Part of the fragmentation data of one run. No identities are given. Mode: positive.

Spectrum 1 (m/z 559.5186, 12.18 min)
158.9633,274|184.8924,152|190.8978,140|216.9215,133|218.9218,133|224.8673,133|226.9523,267|228.9576,131|264.8484,154|281.1674,136|317.0892,136|326.8660,143|326.9127,124|352.8995,225|357.1582,133|487.3329,138|514.0995,124|559.5148,999.

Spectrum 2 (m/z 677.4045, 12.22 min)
107.9642,154|131.0323,170|135.0008,336|148.9355,163|177.0122,163|200.9571,154|214.9976,176|216.9248,280|313.0591,192|314.9895,170|375.2829,166|377.0139,160|421.2379,157|543.2613,195|610.7461,198|673.6111,195|675.4515,151|677.4100,999.

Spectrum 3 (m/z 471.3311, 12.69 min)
176.0619,110|200.9503,108|205.0087,127|212.2439,101|213.0063,105|230.2894,169|232.9729,132|237.0228,130|255.2071,108|283.8675,105|300.9985,123|336.3139,105|336.9850,105|383.2239,132|413.1997,127|433.0133,103|469.3439,110|471.3305,999.

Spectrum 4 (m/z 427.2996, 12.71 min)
90.9752,103|135.0056,90|138.9068,105|158.9639,207|211.9887,84|212.1364,95|232.9876,95|267.1242,87|308.9789,98|326.9772,87|360.9964,94|372.0479,79|373.1568,79|382.3208,84|425.2659,84|425.2788,86|425.3548,150|427.3026,999.

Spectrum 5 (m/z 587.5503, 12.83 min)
90.9795,137|135.0011,113|158.9679,320|190.9638,135|226.9519,193|231.0530,105|284.2995,115|285.2723,161|289.1262,133|297.2782,153|298.0190,111|302.9534,111|305.0017,113|311.1284,119|311.2859,117|371.1439,103|512.5054,131|587.5436,999.

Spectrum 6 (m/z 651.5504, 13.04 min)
132.9807,113|165.1551,90|282.3177,314|283.2577,109|319.3052,125|415.2217,87|496.5384,111|522.5940,120|536.3388,116|553.3766,123|603.4537,97|610.0396,102|629.3130,104|647.7930,113|648.1624,205|648.4258,203|649.4296,132|651.5555,999.

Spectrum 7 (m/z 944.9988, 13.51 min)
124.0334,329|261.9284,404|264.9142,370|285.1543,341|289.9950,335|325.8995,335|362.9817,352|433.7321,329|472.8719,312|501.0175,393|631.3088,346|780.5748,329|814.5313,335|838.8041,387|889.5391,346|914.5482,352|923.9926,329|945.0017,999.

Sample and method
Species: Mus musculus
MS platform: maXis
Study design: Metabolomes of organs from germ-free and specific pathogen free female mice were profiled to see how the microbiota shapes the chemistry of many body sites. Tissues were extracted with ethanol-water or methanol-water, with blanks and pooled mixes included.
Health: healthy
Sex: female
Extract: ethanol-water (9:1)
Genotype: specific pathogen free
Method: extraction ethanol-water (9:1); C18 positive ESI
Project: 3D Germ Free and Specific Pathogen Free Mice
